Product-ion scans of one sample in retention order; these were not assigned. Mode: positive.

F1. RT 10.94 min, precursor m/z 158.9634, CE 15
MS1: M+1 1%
- strong (15-100%): 129.0698; 135.0907; 143.0742; 146.0916

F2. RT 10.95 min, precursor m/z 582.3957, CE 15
- strong (15-100%): 582.3985
- weak (0-15%): 100.9614; 106.9484; 106.9526; 108.9443; 174.9344; 182.9706; 226.9507; 242.9277; 264.0259; 271.1519; 332.8907; 445.2852; 459.3810; 460.4260; 485.2455; 503.4377; 508.3729; 523.4284; 547.4687; 552.2610; 563.6290

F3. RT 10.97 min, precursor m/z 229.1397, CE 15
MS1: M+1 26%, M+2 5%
- strong (15-100%): 104.0512; 132.0799; 146.0811; 147.0921; 148.0860; 160.0756; 160.0928; 169.1583; 171.1034; 174.1306; 174.8675; 178.2225; 185.1089; 188.1179; 190.0651; 197.2209; 203.1299; 208.8132; 212.0933; 214.1338; 229.1364; 229.1435

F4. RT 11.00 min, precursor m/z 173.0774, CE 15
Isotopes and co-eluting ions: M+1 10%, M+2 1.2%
- strong (15-100%): 106.0633; 115.0519; 118.0651; 128.0583; 131.0618; 131.0853; 132.0821; 134.0836; 135.0779; 136.1136; 145.0900; 158.0974; 159.0729; 162.0978

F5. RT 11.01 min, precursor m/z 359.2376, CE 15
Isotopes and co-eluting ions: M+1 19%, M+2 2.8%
- strong (15-100%): 224.0296; 325.1852; 359.2395
- weak (0-15%): 107.0592; 141.9110; 158.9608; 167.9922; 187.0568; 188.1124; 193.0764; 200.8573; 204.0747; 223.9490; 228.2068; 260.1395; 291.1921; 342.2396

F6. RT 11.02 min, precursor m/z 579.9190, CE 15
- strong (15-100%): 106.9502; 115.1107; 134.9991; 170.9934; 174.9397; 176.1360; 226.9490; 242.9256; 244.8862; 258.8159; 283.2585; 311.2110; 330.7865; 420.0437; 435.2649; 443.9250; 445.2788; 505.3324; 513.3818; 513.3918; 515.2255; 518.7141

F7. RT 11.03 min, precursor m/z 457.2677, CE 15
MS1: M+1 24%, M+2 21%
- strong (15-100%): 114.8939; 124.0887; 142.9461; 205.0969; 226.0066; 288.7712; 311.2928; 332.4109; 333.1564; 395.2945

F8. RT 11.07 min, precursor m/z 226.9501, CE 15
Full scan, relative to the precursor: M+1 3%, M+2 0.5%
- strong (15-100%): 107.0589; 136.0990; 148.0835; 150.1103; 160.0982; 169.0753; 183.0903; 186.0650; 189.1111; 190.0996; 199.0964; 202.1358; 209.1139; 222.2457

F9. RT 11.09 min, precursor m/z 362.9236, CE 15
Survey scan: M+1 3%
- strong (15-100%): 132.1022; 135.0912; 186.1034; 193.8046; 193.9474; 227.9675; 262.1465; 277.1715; 293.1595; 293.7780; 297.0987; 319.1791; 345.3286; 348.3339

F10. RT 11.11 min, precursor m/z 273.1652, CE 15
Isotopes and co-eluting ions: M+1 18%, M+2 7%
- strong (15-100%): 134.0556; 139.9885; 154.0424; 160.9109; 161.8593; 180.1939; 187.8298; 189.9483; 194.8905; 195.8739; 205.2347; 207.9602; 214.1004; 225.1713; 226.8634; 229.0776; 230.0975; 236.1439; 268.0069; 268.8797; 271.2464; 273.1668

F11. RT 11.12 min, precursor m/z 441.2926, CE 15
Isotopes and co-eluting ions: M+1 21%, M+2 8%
- strong (15-100%): 139.0884; 140.0696; 185.2375; 206.0350; 211.0023; 231.0169; 245.0523; 249.0370; 260.7842; 273.1648; 277.1454; 296.1235; 325.2752; 351.2729; 358.1511; 361.2610; 402.0862; 403.8534; 412.2539; 425.3344; 429.0367; 441.2963

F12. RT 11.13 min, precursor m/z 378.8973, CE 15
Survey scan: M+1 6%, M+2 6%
- strong (15-100%): 183.8840; 184.8884; 213.9883; 267.1564; 281.1696; 309.1849

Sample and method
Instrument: Waters SYNAPT G2-S
